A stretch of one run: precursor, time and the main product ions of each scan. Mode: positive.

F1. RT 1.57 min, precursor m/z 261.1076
strong (>30%): 107.017 136.047 154.048
medium (5-30%): 155.055 119.019 70.026 113.039 98.026 91.019 261.107 108.020 188.085 147.017 153.040
weak (<5%): 137.050 233.110 96.010 114.023

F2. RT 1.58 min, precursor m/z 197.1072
strong (>30%): 154.048 124.082 70.026 197.105
medium (5-30%): 169.109 153.040 98.026 100.042 141.111 107.016 72.042 180.080 137.042 152.080 132.929 150.941 155.050 111.995

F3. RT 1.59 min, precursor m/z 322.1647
strong (>30%): 120.050
medium (5-30%): 121.053 223.089 261.107 219.129
weak (<5%): 72.042 136.048 130.973 107.016 155.054 154.047 148.990

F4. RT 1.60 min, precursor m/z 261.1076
strong (>30%): 107.017 136.047 154.048
medium (5-30%): 155.055 113.039 98.027 119.018 70.026 91.019 261.107 147.017 188.084 153.040 137.050 108.020
weak (<5%): 197.107 233.110 96.010

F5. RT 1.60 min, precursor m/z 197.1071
strong (>30%): 154.047 197.107 124.082 70.026 169.109
medium (5-30%): 153.040 98.026 100.042 72.042 141.111 137.042
weak (<5%): 155.052 132.930 126.049 107.017 180.080 111.993 152.080

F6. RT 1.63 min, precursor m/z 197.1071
strong (>30%): 154.048 124.082 197.107 70.026
medium (5-30%): 169.109 98.026 153.040 141.111 72.042 100.042 180.079 155.052 111.995 107.016
weak (<5%): 137.043 152.081 127.057 132.929

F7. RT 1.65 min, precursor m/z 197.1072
strong (>30%): 154.047 124.082 70.026
medium (5-30%): 197.107 169.109 98.026 153.039 72.042 141.111 100.042 180.080
weak (<5%): 155.052 111.995 126.049 137.043 152.081 127.058 107.016

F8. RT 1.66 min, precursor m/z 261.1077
strong (>30%): 107.017 136.047 154.048
medium (5-30%): 155.055 98.026 119.019 113.040 70.026 91.019 261.106 188.084 147.017 153.039 137.050 108.020
weak (<5%): 233.111 96.010 98.942

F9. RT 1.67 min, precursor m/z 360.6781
strong (>30%): 129.074 110.039 116.039
medium (5-30%): 226.099 335.078 176.094 337.137 197.107 156.052 166.035 299.058 289.148 317.068 84.044 234.105 130.974 207.127 181.039

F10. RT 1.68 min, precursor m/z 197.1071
strong (>30%): 154.048 124.082 70.026 197.107 169.108
medium (5-30%): 98.026 153.040 141.111 72.043 100.042 155.050 126.049 180.079 137.044
weak (<5%): 111.995 107.017 152.079 127.057

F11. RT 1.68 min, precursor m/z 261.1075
strong (>30%): 107.017 136.047 154.047 155.055
medium (5-30%): 98.026 113.040 119.019 91.020 261.107 147.017 70.027 108.020 188.085 137.049
weak (<5%): 233.110 153.040 96.010 130.972

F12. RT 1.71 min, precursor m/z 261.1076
strong (>30%): 107.017 136.047 154.048
medium (5-30%): 155.055 98.026 113.039 119.018 91.019 70.026 108.020 261.107 188.084 147.017 137.050
weak (<5%): 233.109 153.040 96.010

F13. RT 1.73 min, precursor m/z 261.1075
strong (>30%): 107.017 136.047 154.048
medium (5-30%): 155.055 98.026 119.019 113.039 70.026 91.019 261.107 188.085 137.049 147.016 153.039 108.020
weak (<5%): 96.011 233.110 120.050

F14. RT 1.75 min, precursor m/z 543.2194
strong (>30%): 283.091
medium (5-30%): 284.094 335.080 280.082 530.227
weak (<5%): 317.069 299.052 261.110 268.125 345.066 120.051 285.096 377.090 136.046 301.099 336.082 197.104

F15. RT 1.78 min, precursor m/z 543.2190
strong (>30%): 283.092
medium (5-30%): 284.094 335.078 317.067 530.230 120.051
weak (<5%): 299.060 240.124 433.207 336.086 268.125 531.239 377.100 359.082 399.184 329.133 190.998 125.040

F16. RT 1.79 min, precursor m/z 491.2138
strong (>30%): 229.136 182.022
medium (5-30%): 171.052 230.139 183.128 244.112 263.057 341.171 120.052 217.115 283.092 261.110 110.039 427.210 199.048 196.041 246.112 197.109

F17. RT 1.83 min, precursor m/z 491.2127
strong (>30%): 229.137 182.021 171.054
medium (5-30%): 283.091 110.041 230.140 341.172 263.054 183.126 183.022 244.113 199.050 164.010 335.084 100.987 181.042 284.095 136.012

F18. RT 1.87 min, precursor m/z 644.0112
strong (>30%): 644.010
medium (5-30%): 280.084 359.078 335.076 377.094 261.106
weak (<5%): 363.080 313.085 317.067

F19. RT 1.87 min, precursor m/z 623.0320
strong (>30%): 540.004 623.031 477.985 558.015
medium (5-30%): 393.963 475.988 455.982 413.969 415.966 541.006 331.943 351.950 457.979 289.930
weak (<5%): 395.959 269.922 353.945 287.934

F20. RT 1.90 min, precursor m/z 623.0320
strong (>30%): 540.004 623.031 477.985 558.015
medium (5-30%): 393.963 455.982 475.989 415.966 413.969 331.942 541.007 351.950 289.929 457.977 395.960
weak (<5%): 269.922 353.947

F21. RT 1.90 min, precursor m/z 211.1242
strong (>30%): 154.048 211.124 138.099 98.027 70.027 183.126
medium (5-30%): 122.992 114.059 111.995 86.061 155.128 72.005 134.995 130.974 92.985 104.980 116.981 194.096

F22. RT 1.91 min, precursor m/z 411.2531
strong (>30%): 213.104
medium (5-30%): 116.040 171.126 214.105 70.026 197.106 211.123 156.052 72.041
weak (<5%): 110.040 183.125 136.046 219.090 169.108 215.109 117.042 345.124 316.172

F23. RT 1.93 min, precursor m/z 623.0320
strong (>30%): 540.004 623.032 477.985 558.016
medium (5-30%): 393.963 475.990 455.983 413.971 415.966 331.943 541.007 351.951 289.929 457.978
weak (<5%): 269.923 353.947 373.955 291.926

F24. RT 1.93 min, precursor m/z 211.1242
strong (>30%): 154.048 211.124 138.099 70.026 183.126 86.061 98.026 114.061
medium (5-30%): 122.992 153.038 166.099 134.996 130.972 197.107 111.995 104.980 92.985 116.982

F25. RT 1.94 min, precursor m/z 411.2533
strong (>30%): 213.104
medium (5-30%): 116.040 171.124 70.025 214.108 183.127 169.110
weak (<5%): 120.051 197.110 110.041 225.046 130.973 136.047 72.041 203.091 212.128 211.123 219.117

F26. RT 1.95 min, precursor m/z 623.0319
strong (>30%): 540.003 623.032 477.985 558.015
medium (5-30%): 393.962 475.990 455.982 413.970 415.966 331.943 541.005 351.949 457.979
weak (<5%): 289.929 373.956 287.933 353.945 269.921

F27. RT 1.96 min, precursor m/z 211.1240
strong (>30%): 154.048 211.124 138.100 70.026 98.026
medium (5-30%): 183.127 114.060 122.994 134.995 104.979 116.980 86.060 155.128 153.039 130.973 197.107 111.997 92.985

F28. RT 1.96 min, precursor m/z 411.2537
strong (>30%): 213.103
medium (5-30%): 116.039 70.027 214.106 171.126
weak (<5%): 130.972 197.106 156.049 72.042 316.177 199.119 345.121 136.046 211.126

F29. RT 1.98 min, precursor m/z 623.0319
strong (>30%): 540.004 623.031 477.984 558.015
medium (5-30%): 393.963 475.989 455.982 413.970 415.965 331.943 541.006 351.950 289.930 457.977
weak (<5%): 269.923 353.945 395.958 373.956

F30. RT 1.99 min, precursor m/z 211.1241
strong (>30%): 154.047 211.123 138.101 70.026 122.993 183.126 98.026 114.061
medium (5-30%): 86.060 92.985 134.994 127.057 153.040 111.996 155.053 116.982 72.006 130.972

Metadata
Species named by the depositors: Skin microbe isolates
Acquired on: impact HD
Study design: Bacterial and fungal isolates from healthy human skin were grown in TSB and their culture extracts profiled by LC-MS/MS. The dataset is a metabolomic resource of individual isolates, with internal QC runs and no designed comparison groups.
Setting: human skin isolate
Medium: TSB
Extract: SPE HLB, 100% MeOH elution
Material: culture extract of skin isolate
Project: Human Skin Microbiome Isolates
